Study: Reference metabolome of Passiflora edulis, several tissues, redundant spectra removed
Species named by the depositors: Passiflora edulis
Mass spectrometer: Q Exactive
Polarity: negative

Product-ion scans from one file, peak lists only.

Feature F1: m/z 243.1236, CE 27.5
225.113(1000)
243.123(844)
207.102(551)
181.123(285)
99.008(265)
199.133(226)
125.096(109)
163.112(88)
97.028(79)
226.117(75)
110.024(64)
208.106(46)
71.049(45)
142.026(36)

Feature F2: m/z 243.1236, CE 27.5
199.133(1000)
243.123(161)
200.137(83)
225.149(49)
171.102(44)
195.138(42)
110.024(35)
181.123(34)

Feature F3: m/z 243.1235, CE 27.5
243.123(1000)
225.113(663)
207.102(333)
99.008(174)
181.123(144)
199.133(100)
125.096(64)
226.116(60)
163.112(56)
97.028(40)
71.049(32)
208.105(26)
155.143(23)
110.036(20)

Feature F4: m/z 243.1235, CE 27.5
243.123(1000)
225.113(698)
199.133(482)
207.102(321)
181.123(192)
99.007(121)
163.112(66)
226.116(64)
97.028(51)
125.096(46)
200.137(41)
127.112(39)
71.049(31)
197.118(31)

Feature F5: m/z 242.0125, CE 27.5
162.055(1000)
119.049(500)
242.012(150)
163.058(82)
110.024(78)
225.114(42)
120.045(37)

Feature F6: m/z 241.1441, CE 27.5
165.128(1000)
197.154(213)
111.080(103)
97.065(100)
166.131(91)
241.144(77)
83.049(53)
209.117(48)

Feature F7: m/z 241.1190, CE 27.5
241.119(1000)
197.129(757)
82.029(259)
141.102(178)
130.086(103)
198.133(66)
127.050(54)
112.039(50)
70.029(42)
84.044(32)
108.020(30)
126.091(30)
168.090(26)
110.024(24)

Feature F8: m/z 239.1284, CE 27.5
195.138(1000)
239.129(89)
196.142(86)
59.012(53)
177.128(33)

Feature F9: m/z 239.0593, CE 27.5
223.028(1000)
224.028(126)
74.989(112)
91.021(94)
59.012(92)
179.055(57)
93.000(44)
149.009(43)

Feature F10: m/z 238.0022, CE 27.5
96.959(1000)
238.002(395)
59.013(53)
179.055(40)

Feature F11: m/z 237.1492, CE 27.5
237.149(1000)
123.080(862)
97.065(741)
59.012(726)
69.033(350)
147.117(185)
175.148(158)
219.139(100)
139.075(99)
167.070(95)
121.101(94)
71.012(43)
193.159(31)
200.069(31)

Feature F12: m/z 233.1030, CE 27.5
233.103(1000)
217.072(950)
149.009(714)
59.012(188)
218.073(110)
134.993(79)
74.989(73)
150.008(51)
173.045(48)
93.033(44)
161.063(41)
93.000(40)

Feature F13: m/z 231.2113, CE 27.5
231.211(1000)
59.013(35)
66.034(29)
187.076(24)
93.042(21)

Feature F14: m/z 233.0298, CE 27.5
59.013(1000)
93.033(225)
173.045(218)
71.013(207)
129.018(100)
67.018(58)
99.008(52)
57.033(47)
71.046(47)
85.028(42)
111.008(36)
83.013(34)

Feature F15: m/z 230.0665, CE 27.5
59.012(1000)
147.044(485)
119.049(321)
172.039(286)
71.012(265)
189.065(191)
145.028(173)
121.028(123)
70.912(121)
70.915(116)
147.032(115)
58.028(108)
134.061(100)
203.036(90)

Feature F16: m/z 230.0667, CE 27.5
59.013(1000)
68.013(121)
71.013(89)
203.056(55)
160.050(47)
230.068(43)
171.103(42)
101.024(32)
161.046(32)

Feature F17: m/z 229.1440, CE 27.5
229.144(1000)
211.133(183)
209.117(38)
171.102(37)
127.112(36)
125.097(27)
167.143(27)
185.118(27)
183.138(18)
212.137(11)
85.028(10)
57.033(9)
83.049(8)
193.122(8)

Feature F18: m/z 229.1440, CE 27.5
229.144(1000)
211.133(490)
167.143(370)
212.137(47)
168.146(32)

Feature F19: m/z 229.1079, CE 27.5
185.118(1000)
229.108(131)
186.121(80)
57.033(43)
141.128(43)
125.096(42)
167.107(38)

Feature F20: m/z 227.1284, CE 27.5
209.118(1000)
210.121(98)
83.049(70)
163.112(50)
227.128(49)
165.127(47)
84.020(31)

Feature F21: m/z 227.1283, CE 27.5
183.138(1000)
165.127(193)
227.128(175)
184.142(88)

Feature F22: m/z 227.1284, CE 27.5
209.118(1000)
210.121(95)
227.129(65)
83.049(62)
163.112(51)
165.128(43)
183.139(42)

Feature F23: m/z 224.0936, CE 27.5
133.038(1000)
224.094(682)
132.031(75)
134.042(33)

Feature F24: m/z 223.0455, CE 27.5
223.045(1000)
85.028(907)
205.035(618)
129.018(452)
111.008(413)
125.023(323)
147.029(209)
72.992(169)
57.033(127)
71.012(110)
101.023(105)
143.034(93)
81.033(83)
99.008(83)

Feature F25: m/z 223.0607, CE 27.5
149.023(1000)
164.047(645)
223.061(407)
208.037(393)
121.028(355)
193.014(244)
179.070(94)
93.033(86)
152.011(71)
163.039(63)
85.028(60)
150.027(58)
165.018(56)
135.044(50)

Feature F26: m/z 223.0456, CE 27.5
85.028(1000)
111.008(421)
205.035(349)
129.018(292)
223.045(267)
57.033(200)
71.013(153)
59.013(113)
83.013(109)
101.023(105)
75.007(78)
208.037(71)
87.008(65)
149.023(65)

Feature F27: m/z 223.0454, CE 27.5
85.028(1000)
111.008(478)
205.035(396)
223.045(355)
129.018(284)
57.033(186)
71.013(138)
101.023(128)
83.013(113)
59.013(109)
147.029(70)
75.007(67)
72.992(64)
87.007(44)

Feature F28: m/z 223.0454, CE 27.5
85.028(1000)
111.008(514)
205.035(424)
223.045(373)
129.018(303)
57.033(208)
71.013(145)
101.023(128)
83.013(118)
59.012(106)
75.007(74)
72.992(61)
147.029(60)
133.039(46)

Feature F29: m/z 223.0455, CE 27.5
85.028(1000)
111.008(454)
205.035(320)
129.018(275)
223.045(256)
57.033(204)
71.012(172)
83.013(151)
101.023(143)
59.013(121)
75.007(83)
72.992(75)
147.029(71)
87.007(62)

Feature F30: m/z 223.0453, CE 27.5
85.028(1000)
111.008(420)
205.034(264)
129.018(259)
71.012(240)
59.012(225)
223.045(215)
57.033(205)
101.023(193)
119.049(149)
83.013(142)
193.014(131)
73.028(111)
208.037(99)

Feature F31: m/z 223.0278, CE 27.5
223.028(1000)
74.989(144)
149.008(117)
93.000(78)
206.996(50)
150.008(10)
59.966(8)
59.012(7)
75.961(7)
133.038(7)
150.988(7)
195.138(6)
193.013(5)
207.997(5)

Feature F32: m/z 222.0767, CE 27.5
118.065(1000)
59.012(838)
160.076(616)
133.065(215)
116.050(130)
222.077(84)
147.044(63)
119.069(61)
58.028(51)
161.079(44)
91.054(42)
85.028(36)
70.026(32)

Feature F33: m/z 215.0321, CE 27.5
144.008(1000)
59.012(927)
215.031(671)
93.033(598)
83.049(451)
171.019(342)

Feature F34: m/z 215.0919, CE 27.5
59.012(1000)
171.102(171)
215.092(137)
111.080(92)
153.091(58)
155.070(54)

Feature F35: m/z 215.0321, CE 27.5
144.008(1000)
215.031(722)
59.012(715)
89.023(683)
70.905(635)
71.013(556)
171.018(429)
111.044(357)
69.025(318)
87.882(302)

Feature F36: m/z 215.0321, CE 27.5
144.008(1000)
215.031(722)
59.012(715)
89.023(683)
70.905(635)
71.013(556)
171.018(429)
111.044(357)
69.025(318)
87.882(302)

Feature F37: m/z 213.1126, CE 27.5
169.123(1000)
151.112(138)
213.113(131)
170.126(75)

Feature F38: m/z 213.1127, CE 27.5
169.123(1000)
213.113(153)
151.112(121)
170.126(72)

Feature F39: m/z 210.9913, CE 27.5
96.959(1000)

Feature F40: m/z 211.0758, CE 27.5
167.086(1000)
211.076(469)
168.089(105)
61.987(63)
183.139(40)

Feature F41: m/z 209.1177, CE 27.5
121.028(1000)
59.013(963)
209.118(181)
61.987(137)
124.039(118)
94.029(66)
122.031(60)
194.021(36)
109.065(34)
165.128(33)
57.033(32)
97.064(32)
183.066(32)
85.028(31)

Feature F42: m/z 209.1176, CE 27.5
209.118(1000)
121.028(598)
83.049(96)
124.039(76)
163.112(72)
165.128(45)
122.031(36)
61.987(33)
85.028(31)
80.026(29)
94.028(26)
81.033(23)
183.067(23)
191.107(23)

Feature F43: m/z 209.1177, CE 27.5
209.118(1000)
121.028(281)
61.987(36)
124.040(34)
122.032(15)
59.012(10)
85.028(10)
194.058(9)

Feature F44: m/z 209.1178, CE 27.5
121.028(1000)
209.118(740)
83.013(247)
125.096(192)
61.987(144)
124.039(112)
163.112(83)
191.107(65)
122.032(59)
81.033(48)
83.049(45)
97.065(44)
94.029(34)
95.049(34)

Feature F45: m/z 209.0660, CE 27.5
85.028(1000)
209.066(331)
71.013(275)
129.018(235)
57.033(212)
59.013(182)
191.019(154)
87.008(146)
89.023(96)
111.008(85)
133.013(68)
72.992(64)
83.013(63)
121.028(58)

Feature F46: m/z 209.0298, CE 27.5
85.028(1000)
209.030(404)
191.019(314)
133.014(132)
71.012(90)
59.012(84)
129.018(65)
147.029(53)
57.033(52)
89.023(35)
103.002(34)
86.031(31)

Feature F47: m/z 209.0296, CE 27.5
85.028(1000)
71.013(365)
59.013(189)
57.033(155)
89.023(127)
209.029(122)
133.013(112)
191.019(105)
72.992(78)
129.018(77)
75.007(62)
142.998(57)
87.007(47)
111.008(38)

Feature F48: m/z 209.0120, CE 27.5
96.959(1000)
85.028(46)

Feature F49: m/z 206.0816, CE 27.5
164.071(1000)
147.044(366)
58.028(330)
206.082(322)
70.028(140)
165.074(67)
72.008(53)
91.054(53)
192.042(45)

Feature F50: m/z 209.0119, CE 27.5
96.959(1000)
85.028(40)
121.028(36)

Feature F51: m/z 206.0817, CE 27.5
164.071(1000)
58.028(378)
147.044(359)
206.082(292)
91.054(152)
70.028(135)
165.073(68)
72.008(50)
148.048(42)
181.921(37)

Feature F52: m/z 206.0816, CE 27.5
119.049(1000)
206.082(356)
120.052(53)
192.042(38)
177.018(33)

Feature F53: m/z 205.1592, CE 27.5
205.159(1000)
189.127(17)
70.985(5)

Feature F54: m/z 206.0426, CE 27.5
130.998(1000)
145.013(590)
87.007(572)
59.012(356)
72.992(304)
206.042(298)
157.013(244)
144.006(219)
71.013(213)
129.018(193)
99.007(169)
112.987(163)
75.007(145)
96.959(103)

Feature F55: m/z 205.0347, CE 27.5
111.008(1000)
87.007(489)
143.034(103)
96.959(76)
67.018(68)
73.028(50)
112.011(42)
57.033(33)

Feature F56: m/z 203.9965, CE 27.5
96.959(1000)
203.996(410)
176.985(276)

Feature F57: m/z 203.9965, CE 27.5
96.959(1000)
176.985(289)
203.996(173)

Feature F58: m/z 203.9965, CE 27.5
96.959(1000)
176.985(172)
203.997(146)

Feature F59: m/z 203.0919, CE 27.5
59.012(1000)
96.959(148)
99.080(59)
143.071(37)
176.985(31)

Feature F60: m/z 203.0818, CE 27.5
116.049(1000)
203.082(599)
74.023(353)
142.065(295)
72.008(252)
159.092(169)
96.959(100)
59.012(95)
117.053(68)
186.055(47)
130.065(31)
